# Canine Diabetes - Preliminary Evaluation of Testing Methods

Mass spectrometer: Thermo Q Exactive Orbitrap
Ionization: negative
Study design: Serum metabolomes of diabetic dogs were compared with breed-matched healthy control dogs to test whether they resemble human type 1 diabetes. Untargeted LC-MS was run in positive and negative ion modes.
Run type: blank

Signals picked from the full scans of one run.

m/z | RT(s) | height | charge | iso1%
361.1630 | 766 | 4.1e5 | 1 | 20
315.2537 | 766 | 7.3e5 | 1 | 19
146.9386 | 767 | 4.5e5 | - | -
313.0783 | 767 | 2.1e5 | 1 | 26
92.0249 | 773 | 1.4e5 | - | -
106.0408 | 776 | 4.1e5 | 1 | 5
315.2536 | 777 | 3.4e6 | 1 | 20
383.2412 | 777 | 1.9e5 | 1 | 23
173.9260 | 777 | 6.2e5 | - | -
295.1548 | 779 | 1.7e5 | 1 | 16
165.8944 | 781 | 2.6e5 | - | -
140.9861 | 783 | 1.6e5 | - | -
121.9046 | 783 | 1.7e5 | - | -
106.0409 | 785 | 6.9e5 | - | -
129.9363 | 787 | 3.9e5 | - | -
119.9075 | 788 | 5.3e5 | - | -
293.1757 | 788 | 5.2e5 | 1 | 19
265.1476 | 789 | 2.5e5 | - | -
163.8973 | 790 | 7.5e5 | - | -
224.0926 | 791 | 1.7e5 | 1 | 13
277.1806 | 794 | 1.6e5 | 1 | 18
189.9314 | 797 | 1.5e5 | - | -
153.8685 | 798 | 2.4e5 | - | -
194.0820 | 798 | 1.7e6 | 1 | 10
106.0409 | 800 | 2.0e6 | 1 | 6
83.0246 | 800 | 9.4e5 | 1 | 3
107.0360 | 800 | 2.8e5 | - | -
109.0406 | 800 | 2.1e5 | - | -
145.0517 | 800 | 1.7e5 | - | -
122.0360 | 800 | 1.6e5 | - | -
131.0363 | 800 | 1.6e5 | - | -
110.0359 | 800 | 1.4e5 | - | -
106.0409 | 803 | 1.6e6 | - | -
83.0246 | 803 | 7.9e5 | - | -
107.0360 | 803 | 2.1e5 | - | -
88.9876 | 808 | 1.8e5 | - | -
155.8656 | 809 | 1.5e5 | - | -
145.0518 | 812 | 1.8e5 | 1 | 7
131.0363 | 812 | 1.7e5 | - | -
277.1442 | 812 | 8.0e5 | 1 | 19
92.0066 | 822 | 2.4e5 | - | -
115.9208 | 822 | 8.8e5 | - | -
311.1684 | 826 | 1.8e5 | 1 | 23
231.9314 | 826 | 3.4e5 | 1 | 14
88.9876 | 831 | 2.2e5 | - | -
87.0083 | 831 | 1.4e5 | - | -
165.0407 | 834 | 3.4e5 | - | -
99.9254 | 835 | 2.3e5 | - | -
88.9876 | 838 | 2.2e5 | - | -
221.1545 | 838 | 7.1e5 | 1 | 16
98.9389 | 843 | 1.4e5 | - | -
99.9254 | 847 | 2.4e5 | - | -
98.9389 | 849 | 1.3e5 | - | -
90.0093 | 850 | 1.4e5 | - | -
233.1544 | 852 | 6.7e5 | 1 | 17
88.9876 | 853 | 2.3e5 | - | -
299.2589 | 855 | 1.6e5 | 1 | 22
99.9254 | 857 | 2.3e5 | - | -
325.1839 | 859 | 1.4e5 | - | -
239.0673 | 859 | 7.0e5 | 1 | 11
99.9254 | 862 | 2.4e5 | - | -
88.9876 | 863 | 1.9e5 | - | -
98.9389 | 866 | 1.4e5 | - | -
299.2589 | 866 | 5.0e5 | 1 | 20
99.9254 | 868 | 2.3e5 | - | -
90.0094 | 868 | 2.6e5 | - | -
99.9254 | 870 | 2.4e5 | - | -
88.9876 | 871 | 5.3e5 | - | -
88.0035 | 871 | 1.5e5 | - | -
299.2588 | 874 | 4.4e5 | 1 | 21
804.5728 | 877 | 1.4e5 | - | -
826.5604 | 878 | 9.3e5 | - | -
99.9254 | 879 | 2.3e5 | - | -
853.5793 | 885 | 2.7e5 | - | -
832.6064 | 885 | 1.6e5 | - | -
99.9254 | 886 | 2.4e5 | - | -
827.5638 | 887 | 4.7e5 | - | -
239.0594 | 889 | 4.0e5 | - | -
803.5637 | 889 | 1.8e5 | - | -
90.0094 | 890 | 3.6e5 | - | -
99.9254 | 892 | 2.4e5 | - | -
99.9254 | 902 | 2.3e5 | - | -
852.5759 | 903 | 4.8e5 | - | -
99.9254 | 905 | 2.3e5 | - | -
90.0094 | 908 | 3.7e5 | - | -
250.1446 | 914 | 7.2e5 | 1 | 15
90.0094 | 915 | 3.7e5 | - | -
99.9254 | 915 | 2.6e5 | - | -
99.9254 | 921 | 2.3e5 | - | -
99.9254 | 927 | 2.4e5 | - | -
98.9389 | 930 | 1.3e5 | - | -
99.9254 | 931 | 2.6e5 | - | -
216.8534 | 934 | 6.9e5 | - | -
99.9254 | 934 | 2.3e5 | - | -
99.9253 | 934 | 2.3e5 | - | -
217.8536 | 935 | 1.6e5 | - | -
91.0297 | 935 | 1.9e5 | - | -
313.0783 | 940 | 1.5e5 | 1 | 28
239.0594 | 940 | 3.6e5 | - | -
91.0297 | 942 | 1.7e5 | - | -
95.0247 | 943 | 1.6e5 | - | -
118.9267 | 943 | 9.2e5 | - | -
118.9326 | 946 | 3.1e5 | - | -
116.9285 | 947 | 3.4e7 | - | -
117.9286 | 947 | 4.0e6 | - | -
132.9002 | 947 | 1.8e5 | - | -
134.8946 | 948 | 3.2e6 | - | -
256.8461 | 948 | 2.4e5 | - | -
99.9254 | 948 | 2.5e5 | - | -
123.9019 | 949 | 2.1e5 | - | -
95.0247 | 949 | 1.7e5 | - | -
136.8914 | 949 | 9.8e5 | - | -
135.8947 | 949 | 3.7e5 | - | -
155.0363 | 952 | 2.1e5 | - | -
119.0249 | 952 | 1.5e5 | - | -
99.9254 | 952 | 2.4e5 | - | -
205.9661 | 953 | 2.2e5 | - | -
99.9254 | 956 | 2.4e5 | - | -
114.9341 | 957 | 1.7e6 | - | -
95.0247 | 959 | 1.8e5 | - | -
99.9254 | 960 | 2.4e5 | - | -
91.0297 | 963 | 2.0e5 | - | -
98.9388 | 963 | 1.4e5 | - | -
95.0247 | 964 | 1.4e5 | - | -
99.9253 | 970 | 2.1e5 | - | -
95.0247 | 971 | 1.8e5 | - | -
83.0246 | 975 | 3.5e6 | - | -
95.0247 | 975 | 2.4e5 | - | -
80.0249 | 975 | 1.6e5 | - | -
99.9254 | 977 | 2.5e5 | - | -
131.0363 | 978 | 1.4e6 | 1 | 6
117.0204 | 978 | 4.8e5 | - | -
120.0203 | 978 | 1.7e5 | - | -
95.0247 | 979 | 1.9e5 | - | -
85.0038 | 979 | 4.2e5 | - | -
91.0297 | 979 | 2.0e5 | - | -
99.9254 | 980 | 2.0e5 | - | -
99.9254 | 981 | 2.1e5 | - | -
99.9253 | 983 | 2.0e5 | - | -
90.0094 | 984 | 5.7e5 | - | -
99.9254 | 986 | 2.1e5 | - | -
92.0250 | 986 | 9.2e5 | 1 | 5
95.0247 | 986 | 2.0e5 | - | -
109.0406 | 988 | 8.9e5 | - | -
124.0516 | 988 | 6.1e5 | 1 | 8
163.0625 | 988 | 6.0e5 | - | -
121.0519 | 988 | 5.7e5 | 1 | 5
133.0519 | 988 | 4.7e5 | - | -
134.0360 | 988 | 4.2e5 | - | -
148.0516 | 988 | 3.5e5 | - | -
175.0624 | 988 | 2.2e5 | 1 | 8
147.0675 | 988 | 2.1e5 | - | -
123.0564 | 988 | 2.0e5 | - | -
150.0671 | 988 | 1.9e5 | - | -
158.0471 | 988 | 1.8e5 | - | -
82.0405 | 988 | 1.8e5 | - | -
160.0627 | 988 | 1.7e5 | - | -
140.0466 | 988 | 1.7e5 | - | -
191.0573 | 988 | 1.6e5 | - | -
177.0780 | 988 | 1.4e5 | - | -
106.0409 | 988 | 8.9e6 | 1 | 6
116.0255 | 988 | 8.0e5 | - | -
110.0359 | 988 | 5.4e5 | - | -
157.0518 | 988 | 5.1e5 | 1 | 8
118.0409 | 988 | 4.2e5 | - | -
136.0515 | 988 | 4.1e5 | 1 | 7
108.0202 | 988 | 2.9e5 | - | -
104.0252 | 988 | 2.5e5 | 1 | 6
119.0362 | 988 | 2.0e5 | - | -
161.0468 | 988 | 1.7e5 | - | -
99.9254 | 990 | 2.1e5 | - | -
122.0360 | 990 | 7.4e5 | - | -
125.0357 | 990 | 1.7e5 | - | -
164.0465 | 990 | 1.6e5 | - | -
135.0676 | 990 | 1.5e5 | - | -
107.0361 | 990 | 1.1e6 | - | -
149.0467 | 990 | 2.4e5 | - | -
198.0783 | 990 | 1.3e5 | - | -
130.0410 | 991 | 1.0e6 | 1 | 7
120.0566 | 991 | 6.3e5 | - | -
132.0567 | 991 | 5.5e5 | 1 | 8
143.0363 | 991 | 2.0e5 | - | -
125.8999 | 991 | 1.4e5 | - | -
145.0518 | 992 | 1.1e6 | - | -
171.0675 | 992 | 3.0e5 | - | -
107.0250 | 992 | 2.3e5 | - | -
172.0628 | 992 | 2.2e5 | 1 | 11
159.0675 | 993 | 3.1e5 | - | -
186.0784 | 993 | 2.3e5 | - | -
95.0247 | 993 | 1.6e5 | - | -
184.0627 | 993 | 1.6e5 | - | -
194.9735 | 993 | 1.4e5 | - | -
99.9254 | 994 | 2.1e5 | - | -
205.9370 | 995 | 1.6e5 | - | -
203.9392 | 995 | 2.4e5 | - | -
850.5602 | 1000 | 2.7e5 | - | -
135.0677 | 1000 | 1.4e5 | - | -
239.0592 | 1001 | 1.5e5 | - | -
90.0093 | 1001 | 2.7e5 | - | -
313.0782 | 1001 | 2.7e5 | 1 | 24
